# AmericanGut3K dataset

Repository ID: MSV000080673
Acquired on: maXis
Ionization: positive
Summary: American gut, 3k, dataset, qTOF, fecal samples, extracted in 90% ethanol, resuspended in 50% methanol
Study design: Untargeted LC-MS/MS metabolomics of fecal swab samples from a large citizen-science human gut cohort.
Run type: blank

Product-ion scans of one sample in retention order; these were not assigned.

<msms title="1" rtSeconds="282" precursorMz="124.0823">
<x>95.085 106.072 116.976</x>
<intensity>100.00 82.62 86.95</intensity>
</msms>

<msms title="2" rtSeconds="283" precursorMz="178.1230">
<x>74.931 91.056 107.048 119.049 140.955 157.972 158.952 160.083 178.126</x>
<intensity>6.41 7.60 4.51 17.58 4.99 7.84 6.41 3.80 100.00</intensity>
</msms>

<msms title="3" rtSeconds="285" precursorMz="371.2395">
<x>88.111 95.088 118.045 123.039 123.079 134.087 148.122 151.110 163.150 167.950 177.090 195.999 207.172 216.127 218.969 235.978 239.126 251.126 260.119 283.181 296.148 305.193 307.226 312.294 324.132 336.975 338.224 345.758 347.684 349.009 351.260 353.204 355.075 355.232 358.015 371.241</x>
<intensity>6.46 15.01 9.24 5.31 7.39 10.39 6.23 5.31 6.23 5.54 5.77 7.62 6.01 5.77 8.31 5.54 6.70 5.54 8.31 6.23 6.46 6.46 7.39 6.01 5.54 8.31 5.54 8.78 7.16 7.62 7.62 13.85 6.01 5.77 14.78 100.00</intensity>
</msms>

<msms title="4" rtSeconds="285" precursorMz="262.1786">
<x>143.075 176.074 183.174 195.062 202.064 225.094 245.174 260.303 262.180</x>
<intensity>81.26 47.94 70.85 41.68 47.94 100.00 91.66 33.34 87.53</intensity>
</msms>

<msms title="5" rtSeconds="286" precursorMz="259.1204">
<x>80.944 129.100 197.113 202.134 213.981 214.098 214.995 215.025 216.968 218.859 219.095 230.148 235.994 239.055 240.259 241.178 245.158 246.816</x>
<intensity>53.82 89.70 51.29 61.50 79.48 51.29 41.01 51.29 71.76 87.17 48.71 74.33 51.29 56.39 87.17 56.39 100.00 69.23</intensity>
</msms>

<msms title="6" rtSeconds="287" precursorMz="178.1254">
<x>91.057 102.947 108.083 119.049 146.958 163.026 178.122</x>
<intensity>28.25 7.97 7.64 7.64 5.65 8.64 100.00</intensity>
</msms>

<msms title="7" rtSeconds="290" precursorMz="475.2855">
<x>87.043 140.080 153.094 158.006 179.142 197.035 220.149 222.064 223.088 245.033 281.029 285.178 285.219 285.904 287.093 315.227 327.020 342.838 350.069 352.040 355.206 370.910 388.175 393.007 430.291 430.514 434.006 443.005 459.277 473.760 475.289</x>
<intensity>6.17 6.17 11.69 7.14 8.12 8.76 7.14 6.49 6.82 5.84 5.52 6.82 5.84 6.49 7.46 6.17 5.52 8.12 6.82 6.17 7.14 5.52 5.52 6.17 12.34 14.28 6.17 10.39 6.17 5.84 100.00</intensity>
</msms>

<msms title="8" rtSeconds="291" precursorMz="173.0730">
<x>90.901 130.064 130.939 133.077 149.943 150.017 155.979</x>
<intensity>22.82 23.90 17.39 23.90 100.00 34.79 61.92</intensity>
</msms>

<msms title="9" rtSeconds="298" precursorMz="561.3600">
<x>118.095 133.083 199.039 200.993 201.122 215.128 220.044 220.859 233.173 243.164 249.244 263.953 264.887 275.051 278.179 300.316 336.059 358.136 362.235 383.250 389.266 390.848 391.219 406.807 407.731 419.117 430.172 433.236 455.342 499.922 513.322 541.398 545.066 545.310 558.915 561.361</x>
<intensity>5.26 4.35 7.08 6.35 3.45 3.81 4.35 3.27 3.45 8.71 4.17 3.99 3.63 6.17 3.45 5.63 3.63 3.09 4.17 4.17 5.99 5.81 4.90 3.27 3.99 3.45 4.72 3.81 3.63 5.44 3.63 7.44 3.63 3.99 4.17 100.00</intensity>
</msms>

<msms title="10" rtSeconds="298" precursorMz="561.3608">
<x>118.989 129.100 145.097 158.061 173.128 176.130 195.153 219.019 245.112 283.970 294.918 297.189 300.083 321.209 360.014 365.184 371.337 389.031 389.222 486.193 495.137 505.989 509.939 514.930 526.432 535.294 543.276 551.490 555.396 556.010 559.127 559.368 561.362</x>
<intensity>3.16 2.82 2.91 1.88 1.79 1.62 2.82 2.99 1.79 2.56 1.71 1.88 2.05 2.73 2.91 1.71 2.65 2.14 1.54 1.79 1.62 1.71 1.45 2.14 2.14 1.62 1.79 1.88 2.14 1.54 1.97 3.33 100.00</intensity>
</msms>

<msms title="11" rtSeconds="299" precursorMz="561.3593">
<x>148.030 151.005 175.081 190.961 191.004 213.863 221.129 222.067 222.955 233.966 236.893 242.025 250.087 250.152 257.033 268.076 294.153 325.258 359.161 360.133 389.260 400.209 403.260 418.879 456.522 457.898 470.168 475.059 478.703 480.203 494.002 511.484 522.951 541.383 558.245 561.362</x>
<intensity>3.19 2.48 2.36 3.07 2.25 3.31 4.49 2.84 4.14 2.60 2.96 2.72 3.31 2.25 4.49 3.43 2.84 3.07 1.89 2.72 2.01 3.19 2.72 2.48 4.14 3.67 3.07 2.25 2.25 2.72 2.36 5.55 3.07 2.36 3.90 100.00</intensity>
</msms>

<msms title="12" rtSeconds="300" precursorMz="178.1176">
<x>83.060 91.040 96.068 118.918 119.052 148.075</x>
<intensity>40.85 25.35 46.48 30.99 100.00 28.17</intensity>
</msms>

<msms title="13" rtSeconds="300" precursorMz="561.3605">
<x>145.004 148.090 152.058 173.066 173.134 199.095 280.211 288.158 291.187 301.136 338.203 353.041 363.180 385.052 390.969 412.005 429.236 461.205 462.134 499.035 537.632 558.084 558.110 561.360</x>
<intensity>5.51 4.80 10.79 6.95 6.00 5.04 4.80 5.51 4.56 9.11 10.07 5.28 4.80 4.08 4.80 5.04 4.80 7.92 5.28 6.00 6.71 3.84 3.84 100.00</intensity>
</msms>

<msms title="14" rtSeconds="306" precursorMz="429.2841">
<x>115.960 143.014 143.052 143.998 156.111 186.069 199.076 213.041 214.023 218.047 229.059 235.240 263.106 271.047 279.238 287.091 289.222 303.138 330.169 359.199 363.173 395.216 409.240 415.253 429.278</x>
<intensity>6.60 15.01 9.01 9.61 6.01 7.51 7.81 8.11 5.71 7.21 4.80 6.30 6.60 10.51 6.30 5.11 5.11 12.92 4.80 8.71 8.41 8.41 7.21 6.60 100.00</intensity>
</msms>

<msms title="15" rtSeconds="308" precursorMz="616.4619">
<x>170.970 175.133 204.975 206.971 212.917 233.173 234.179 241.940 243.941 244.923 245.938 246.921 247.932 265.942 269.939 274.933 287.948 288.934 289.945 290.925 309.951 311.950 329.960 331.944 333.951 351.966 353.959 393.970 413.974 455.989 475.999 477.993 540.009 558.009 599.435 616.455</x>
<intensity>24.16 52.39 41.06 17.87 31.64 17.15 15.70 16.19 46.14 14.98 100.00 69.82 63.77 23.43 48.07 61.38 62.06 17.63 41.06 32.86 14.98 21.74 17.63 14.98 15.94 27.54 21.25 45.17 48.07 28.27 20.78 23.91 49.76 36.72 23.91 54.10</intensity>
</msms>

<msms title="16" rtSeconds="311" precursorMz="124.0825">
<x>99.945 118.963 124.086</x>
<intensity>10.95 5.17 100.00</intensity>
</msms>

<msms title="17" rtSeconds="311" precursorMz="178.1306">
<x>89.059 91.054 97.990 119.049 133.105 135.922 149.013 157.032 159.009 172.950</x>
<intensity>33.87 38.70 38.70 100.00 38.70 27.41 62.92 51.62 33.87 38.70</intensity>
</msms>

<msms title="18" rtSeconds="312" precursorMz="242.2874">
<x>85.065 95.050 119.081 129.070 135.987 144.091 205.018 221.028 226.195 236.944 242.283</x>
<intensity>5.42 8.13 6.51 5.15 4.61 6.23 5.15 11.65 5.42 12.73 100.00</intensity>
</msms>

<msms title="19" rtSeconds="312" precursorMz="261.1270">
<x>121.101 193.926 203.009 213.947 220.116 250.093</x>
<intensity>100.00 50.00 88.86 58.34 83.32 97.23</intensity>
</msms>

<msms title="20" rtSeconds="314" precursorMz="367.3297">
<x>133.060 139.110 143.086 151.073 171.136 179.071 181.083 183.178 184.095 184.168 184.189 197.013 204.044 211.134 214.972 223.058 226.185 239.086 242.759 261.132 278.973 282.880 288.192 305.218 306.252 312.143 321.130 327.148 346.160 349.281 349.320 350.325 362.903 365.094 367.334</x>
<intensity>5.68 4.26 5.48 5.48 4.67 4.87 6.70 13.39 6.70 3.45 3.45 6.49 6.29 4.46 5.07 8.11 7.10 10.14 4.87 4.06 6.49 4.46 3.24 4.26 3.65 4.26 6.70 3.24 6.49 3.85 21.91 7.51 5.88 4.46 100.00</intensity>
</msms>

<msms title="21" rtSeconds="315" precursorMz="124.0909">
<x>83.061 107.062 124.087</x>
<intensity>9.47 5.36 100.00</intensity>
</msms>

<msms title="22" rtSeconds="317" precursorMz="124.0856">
<x>81.069 98.080 124.087</x>
<intensity>4.00 6.80 100.00</intensity>
</msms>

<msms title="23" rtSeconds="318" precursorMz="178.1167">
<x>91.054 119.048 136.119 149.083 155.974 158.964 161.070 173.084</x>
<intensity>100.00 98.59 36.98 41.08 39.71 47.93 46.56 38.35</intensity>
</msms>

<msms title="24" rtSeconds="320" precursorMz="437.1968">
<x>99.080 133.088 141.000 211.016 249.083 259.019 259.099 261.952 266.924 276.925 293.127 303.123 346.912 380.202 393.069 400.274 434.275 435.040 437.191</x>
<intensity>6.78 8.04 5.53 4.27 6.78 6.28 8.54 4.02 4.77 7.04 5.53 4.77 4.77 6.03 5.78 4.52 6.03 7.04 100.00</intensity>
</msms>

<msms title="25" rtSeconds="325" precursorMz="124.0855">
<x>80.051 124.087</x>
<intensity>4.35 100.00</intensity>
</msms>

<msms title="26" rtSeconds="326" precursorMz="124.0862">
<x>113.962 124.086</x>
<intensity>4.84 100.00</intensity>
</msms>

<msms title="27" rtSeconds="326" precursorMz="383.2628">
<x>111.010 115.110 154.944 166.075 166.095 173.154 175.071 175.130 209.115 283.114 293.219 301.132 301.227 367.239 379.846 380.701 381.247 381.437 383.261</x>
<intensity>9.41 8.60 6.18 5.65 6.45 4.84 6.99 7.26 5.65 6.72 4.84 7.26 6.18 5.11 5.38 5.91 24.46 4.30 100.00</intensity>
</msms>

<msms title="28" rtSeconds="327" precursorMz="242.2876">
<x>85.100 113.053 166.941 188.099 209.103 232.032 242.284</x>
<intensity>10.51 5.40 5.40 5.40 9.94 10.23 100.00</intensity>
</msms>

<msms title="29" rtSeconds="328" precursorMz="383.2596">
<x>99.014 143.011 197.029 207.098 220.021 230.054 249.178 262.870 279.152 283.192 293.214 309.228 313.946 314.986 366.212 366.271 368.121 370.033 372.049 381.161 381.244 383.258</x>
<intensity>7.51 8.11 7.81 7.51 7.21 6.91 6.91 6.91 12.01 6.91 7.21 6.60 5.71 6.01 8.11 6.91 7.51 5.71 7.51 5.40 57.08 100.00</intensity>
</msms>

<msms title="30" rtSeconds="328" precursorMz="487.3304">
<x>113.059 119.089 176.120 203.187 224.000 231.056 250.936 253.982 256.018 270.921 276.044 300.893 315.139 341.872 347.215 370.203 372.173 417.248 419.171 435.212 445.270 447.001 454.050 460.200 468.035 483.207 485.023 485.204 485.245 485.452 487.325</x>
<intensity>7.67 9.58 6.71 14.38 5.75 9.58 7.99 6.39 7.35 7.35 12.14 7.99 6.71 6.71 5.75 6.39 13.10 7.99 7.03 5.43 7.03 8.62 9.27 7.03 6.71 5.11 10.86 8.31 7.67 8.31 100.00</intensity>
</msms>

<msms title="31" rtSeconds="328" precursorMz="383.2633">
<x>127.077 139.118 145.015 170.037 183.136 202.104 241.120 243.978 301.872 322.206 330.135 333.226 359.184 363.803 365.242 381.242</x>
<intensity>23.70 28.08 20.18 17.54 26.32 20.18 14.04 24.57 27.20 19.30 28.95 27.20 24.57 20.18 17.54 100.00</intensity>
</msms>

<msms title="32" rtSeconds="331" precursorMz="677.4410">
<x>117.978 133.066 225.042 235.954 259.243 268.046 317.288 327.340 330.024 338.211 341.874 347.166 350.180 359.152 359.251 383.148 393.191 439.209 450.087 458.986 459.129 464.041 473.180 495.229 555.961 590.265 607.381 626.423 637.343 643.009 663.491 664.466 667.226 674.440 675.525 677.445</x>
<intensity>7.59 8.58 8.58 11.55 8.91 13.53 8.91 7.26 9.24 5.94 6.27 6.60 5.94 8.91 6.60 9.24 5.28 12.21 6.93 6.93 8.91 9.57 7.26 6.27 5.28 7.26 14.86 5.94 5.94 8.25 10.23 13.53 8.91 9.90 11.55 100.00</intensity>
</msms>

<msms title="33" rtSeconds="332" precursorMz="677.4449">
<x>84.046 178.112 185.129 187.143 243.133 257.229 291.180 305.956 324.974 327.084 371.160 372.159 400.453 405.223 408.315 413.236 430.235 440.212 474.220 551.343 552.320 585.067 591.096 607.374 607.686 626.006 639.413 663.399 663.451 672.500 674.510 674.818 675.019 675.305 675.454 677.445</x>
<intensity>4.21 4.39 5.62 3.68 3.51 6.67 5.62 3.51 6.84 3.51 3.51 4.39 5.79 3.68 4.91 5.09 3.51 4.21 3.68 8.42 5.26 3.68 4.21 3.68 4.21 4.21 4.21 4.39 6.67 4.21 4.91 7.19 4.56 5.09 3.68 100.00</intensity>
</msms>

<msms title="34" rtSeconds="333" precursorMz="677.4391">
<x>116.081 179.079 227.138 231.100 244.126 269.025 271.151 285.099 298.194 300.871 312.120 318.026 319.182 319.230 329.201 413.190 423.183 439.207 495.268 532.158 551.321 577.175 596.253 615.311 631.006 637.016 638.396 643.481 656.285 663.473 664.441 674.500 675.058 675.213 675.317 677.442</x>
<intensity>5.64 4.00 6.73 3.82 3.09 5.27 4.36 6.91 6.00 3.27 3.64 3.82 5.82 5.27 3.27 3.64 4.73 9.27 3.27 3.45 4.18 4.00 3.45 3.64 3.09 5.09 4.36 3.64 4.18 13.27 3.82 8.00 3.09 6.91 3.09 100.00</intensity>
</msms>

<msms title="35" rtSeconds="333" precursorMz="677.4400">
<x>136.073 140.068 173.131 232.003 273.135 300.208 313.844 327.080 339.114 344.133 384.147 387.243 435.288 437.383 439.209 488.989 495.277 496.264 524.799 530.193 533.811 557.612 582.983 592.996 607.376 611.193 617.138 634.003 639.006 657.258 663.464 663.636 664.455 675.425 675.515 677.442</x>
<intensity>4.95 3.92 3.58 4.44 4.95 3.07 5.12 3.75 5.80 4.27 8.70 3.41 3.41 5.63 4.95 5.80 3.75 4.44 3.41 4.61 3.24 6.14 3.58 3.58 4.27 5.97 3.24 3.41 3.24 3.75 8.19 3.41 6.48 3.24 3.58 100.00</intensity>
</msms>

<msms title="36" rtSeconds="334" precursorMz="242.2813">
<x>85.101 93.071 97.100 171.061 186.092 242.284</x>
<intensity>10.78 5.54 6.12 6.71 6.99 100.00</intensity>
</msms>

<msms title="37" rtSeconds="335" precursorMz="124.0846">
<x>80.051 83.060 124.087</x>
<intensity>4.54 5.33 100.00</intensity>
</msms>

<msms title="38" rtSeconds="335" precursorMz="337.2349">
<x>121.029 138.125 149.064 167.071 169.923 172.050 174.061 181.087 189.126 193.107 215.148 253.142 256.984 259.241 280.273 300.990 303.235 308.901 313.204 331.128 335.169 335.223 337.233</x>
<intensity>8.97 6.90 7.24 8.28 6.90 8.97 8.62 6.21 6.90 10.00 7.24 6.90 13.45 6.90 7.24 5.86 7.59 6.90 8.97 7.24 23.79 17.24 100.00</intensity>
</msms>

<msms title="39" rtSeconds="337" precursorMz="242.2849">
<x>85.100 127.048 157.102 159.003 165.089 178.992 200.976 202.048 219.116 220.989 242.286</x>
<intensity>14.95 5.58 4.69 6.48 7.81 5.58 6.25 7.14 7.37 6.70 100.00</intensity>
</msms>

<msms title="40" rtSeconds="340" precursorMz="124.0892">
<x>101.941 115.964 124.088</x>
<intensity>3.11 3.11 100.00</intensity>
</msms>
